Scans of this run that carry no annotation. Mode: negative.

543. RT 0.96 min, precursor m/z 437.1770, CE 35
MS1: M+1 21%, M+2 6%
above 30% of base peak	339.1994
10-30%	183.0116
below 10%	406.1498; 340.2035; 223.1511

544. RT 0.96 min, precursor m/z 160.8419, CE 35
above 30% of base peak	145.0174; 117.8934; 101.0599; 73.0331; 59.0134

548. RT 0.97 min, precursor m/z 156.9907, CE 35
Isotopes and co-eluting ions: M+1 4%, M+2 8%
above 30% of base peak	59.0135

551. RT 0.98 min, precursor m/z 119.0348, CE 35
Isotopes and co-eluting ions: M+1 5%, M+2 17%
above 30% of base peak	59.0136

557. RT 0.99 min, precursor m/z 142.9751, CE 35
above 30% of base peak	59.0135

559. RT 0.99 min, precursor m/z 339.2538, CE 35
above 30% of base peak	183.0118
10-30%	184.0202
below 10%	295.2638; 197.0274; 170.0039

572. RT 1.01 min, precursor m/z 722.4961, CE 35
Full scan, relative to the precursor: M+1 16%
above 30% of base peak	722.4953; 256.2374; 255.2205; 254.2203; 253.2171
10-30%	257.2392; 255.2342; 152.9955
below 10%	393.2321; 391.2233; 355.0330; 258.2411; 256.2251; 171.0060; 154.9995; 153.9981; 78.9586

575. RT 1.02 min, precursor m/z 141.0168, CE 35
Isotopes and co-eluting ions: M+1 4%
above 30% of base peak	59.0135

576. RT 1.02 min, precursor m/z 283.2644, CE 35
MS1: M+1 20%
above 30% of base peak	283.2640

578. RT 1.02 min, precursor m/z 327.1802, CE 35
above 30% of base peak	281.2483
below 10%	284.2676; 283.2646

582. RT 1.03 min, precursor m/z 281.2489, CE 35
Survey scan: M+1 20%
above 30% of base peak	281.2484

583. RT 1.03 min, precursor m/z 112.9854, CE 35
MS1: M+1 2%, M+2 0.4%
above 30% of base peak	68.9954

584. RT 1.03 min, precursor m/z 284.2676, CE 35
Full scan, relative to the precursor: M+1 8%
above 30% of base peak	284.2674
10-30%	283.2641

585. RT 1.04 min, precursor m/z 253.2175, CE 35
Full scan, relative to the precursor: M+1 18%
above 30% of base peak	253.2171

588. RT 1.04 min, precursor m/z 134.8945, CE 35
above 30% of base peak	134.8942; 99.9254

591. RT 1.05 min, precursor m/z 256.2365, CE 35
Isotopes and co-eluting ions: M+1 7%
above 30% of base peak	256.2362
below 10%	255.2329

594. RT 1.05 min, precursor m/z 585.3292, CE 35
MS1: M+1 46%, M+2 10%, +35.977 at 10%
above 30% of base peak	255.2328
10-30%	254.2205; 253.2171; 227.2014
below 10%	159.0843

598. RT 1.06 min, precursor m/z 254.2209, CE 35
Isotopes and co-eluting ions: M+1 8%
above 30% of base peak	254.2205
10-30%	253.2171

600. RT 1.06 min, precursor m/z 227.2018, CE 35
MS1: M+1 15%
above 30% of base peak	227.2013

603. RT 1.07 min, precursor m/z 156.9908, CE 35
above 30% of base peak	59.0135

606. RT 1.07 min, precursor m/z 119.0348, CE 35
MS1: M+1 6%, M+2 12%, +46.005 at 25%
above 30% of base peak	59.0135

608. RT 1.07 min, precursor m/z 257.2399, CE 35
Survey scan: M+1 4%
above 30% of base peak	257.2389
below 10%	221.8427; 218.0162; 159.9947; 147.9091; 119.9678; 59.0134

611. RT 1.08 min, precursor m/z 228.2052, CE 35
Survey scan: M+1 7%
above 30% of base peak	228.2047
10-30%	227.2014

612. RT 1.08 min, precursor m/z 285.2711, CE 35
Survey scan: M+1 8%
above 30% of base peak	285.2704; 225.1856
below 10%	226.1895; 223.0285; 169.9167; 77.0319; 59.0134; 51.9045

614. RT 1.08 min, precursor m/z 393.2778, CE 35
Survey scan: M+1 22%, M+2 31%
above 30% of base peak	61.0178; 59.0135
10-30%	255.2327; 60.0170
below 10%	295.2643; 287.9154; 279.7252; 227.2029; 220.7678; 190.9398; 166.1535; 150.0084; 149.9848; 149.9735; 111.9956; 61.9878; 59.0761

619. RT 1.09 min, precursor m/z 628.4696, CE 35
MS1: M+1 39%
above 30% of base peak	374.2446; 253.2171
below 10%	375.2477

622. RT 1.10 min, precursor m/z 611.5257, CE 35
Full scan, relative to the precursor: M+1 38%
above 30% of base peak	281.2484; 253.2171
below 10%	282.2518; 254.2204

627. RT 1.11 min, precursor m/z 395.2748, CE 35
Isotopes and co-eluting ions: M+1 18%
above 30% of base peak	297.2436; 227.2017; 59.0134
10-30%	356.9301; 301.1027; 203.0476; 197.1543; 192.0426; 138.8941; 100.8905

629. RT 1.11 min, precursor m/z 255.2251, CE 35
above 30% of base peak	255.2329
below 10%	254.2206

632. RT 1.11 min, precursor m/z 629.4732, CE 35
above 30% of base peak	375.2477; 374.2445; 253.2170
10-30%	254.2204
below 10%	376.2507; 255.2330

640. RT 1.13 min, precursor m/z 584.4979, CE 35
above 30% of base peak	255.2328; 254.2204; 253.2171
10-30%	227.2014

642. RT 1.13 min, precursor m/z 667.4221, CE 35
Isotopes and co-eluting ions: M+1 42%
above 30% of base peak	253.2171
below 10%	254.2204

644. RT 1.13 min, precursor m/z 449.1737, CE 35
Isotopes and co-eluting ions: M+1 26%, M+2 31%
above 30% of base peak	281.2486; 253.2170; 152.9953
10-30%	389.2635; 388.2598; 78.9586; 59.0134
below 10%	439.9519; 396.1753; 352.3636; 326.9341; 255.2315; 254.2203; 149.0003; 100.9738; 86.0034; 80.9743

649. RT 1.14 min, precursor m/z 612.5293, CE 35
above 30% of base peak	282.2518; 281.2484; 255.2329; 254.2204; 253.2170; 199.1700
10-30%	283.2643

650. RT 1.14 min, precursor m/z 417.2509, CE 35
above 30% of base peak	59.0136
below 10%	374.2446

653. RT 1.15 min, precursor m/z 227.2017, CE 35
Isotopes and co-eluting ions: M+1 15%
above 30% of base peak	227.2014
below 10%	59.0135

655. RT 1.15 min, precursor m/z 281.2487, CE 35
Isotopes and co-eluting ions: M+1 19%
above 30% of base peak	281.2483
below 10%	139.1123

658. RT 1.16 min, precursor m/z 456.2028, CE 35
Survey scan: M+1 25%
above 30% of base peak	412.1910; 249.2505; 227.2009; 80.9163
10-30%	98.9167

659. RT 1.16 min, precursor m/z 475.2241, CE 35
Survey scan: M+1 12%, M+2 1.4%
above 30% of base peak	59.0135
10-30%	60.0169
below 10%	61.9881; 61.0178

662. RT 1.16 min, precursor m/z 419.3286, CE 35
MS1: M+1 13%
above 30% of base peak	374.2445
below 10%	59.0135

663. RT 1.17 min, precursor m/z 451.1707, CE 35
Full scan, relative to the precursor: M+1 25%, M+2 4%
above 30% of base peak	380.7997; 372.4610; 312.8387; 256.8762; 255.2321; 217.1559; 162.1803; 69.0248; 61.9878; 59.0135

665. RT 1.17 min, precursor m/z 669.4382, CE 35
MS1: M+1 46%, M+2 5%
above 30% of base peak	255.2328
10-30%	254.2204; 253.2168
below 10%	256.2361

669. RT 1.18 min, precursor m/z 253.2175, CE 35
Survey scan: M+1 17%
above 30% of base peak	253.2170
below 10%	209.1542

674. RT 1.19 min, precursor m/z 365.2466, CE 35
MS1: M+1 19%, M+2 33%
above 30% of base peak	341.1548; 281.2475; 143.0815; 126.0834; 91.9529; 61.9879

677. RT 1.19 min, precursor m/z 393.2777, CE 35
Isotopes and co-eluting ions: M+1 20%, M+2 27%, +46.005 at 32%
above 30% of base peak	279.0461; 275.2875; 255.2327; 61.9879; 59.0134
10-30%	199.9685; 173.9421; 145.9842

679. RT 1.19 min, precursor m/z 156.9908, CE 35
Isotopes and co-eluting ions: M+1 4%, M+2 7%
above 30% of base peak	59.0135

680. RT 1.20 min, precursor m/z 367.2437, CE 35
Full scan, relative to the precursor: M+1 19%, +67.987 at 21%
above 30% of base peak	275.1650; 231.1747; 61.9879
10-30%	267.0466; 175.1131; 174.1038; 152.1566; 135.9207; 120.8585; 59.0134

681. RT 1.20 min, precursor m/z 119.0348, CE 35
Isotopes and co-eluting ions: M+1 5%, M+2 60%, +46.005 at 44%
above 30% of base peak	59.0136

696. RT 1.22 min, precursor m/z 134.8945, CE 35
above 30% of base peak	134.8942; 99.9254
below 10%	107.0499; 107.0359; 93.0341; 83.1062; 59.0135; 54.0663

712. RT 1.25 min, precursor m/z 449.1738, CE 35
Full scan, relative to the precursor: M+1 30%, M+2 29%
above 30% of base peak	433.2797; 425.2496; 374.9346; 281.2487; 253.2167; 252.8785; 223.2634; 217.1439; 184.0319; 152.9955; 103.1084; 59.0135; 58.9383

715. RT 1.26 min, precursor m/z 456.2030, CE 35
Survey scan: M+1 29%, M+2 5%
above 30% of base peak	228.2048; 227.2013
10-30%	204.9137; 152.9952; 61.9879
below 10%	379.2370; 288.7871; 112.0552; 90.9733; 89.0718; 53.9902

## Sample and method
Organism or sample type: Vibrio cholerae
Mass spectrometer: Thermo Fusion Orbitrap
Material: bacterial cells
Strain: N16961 background
Method: hilic neg
Sample: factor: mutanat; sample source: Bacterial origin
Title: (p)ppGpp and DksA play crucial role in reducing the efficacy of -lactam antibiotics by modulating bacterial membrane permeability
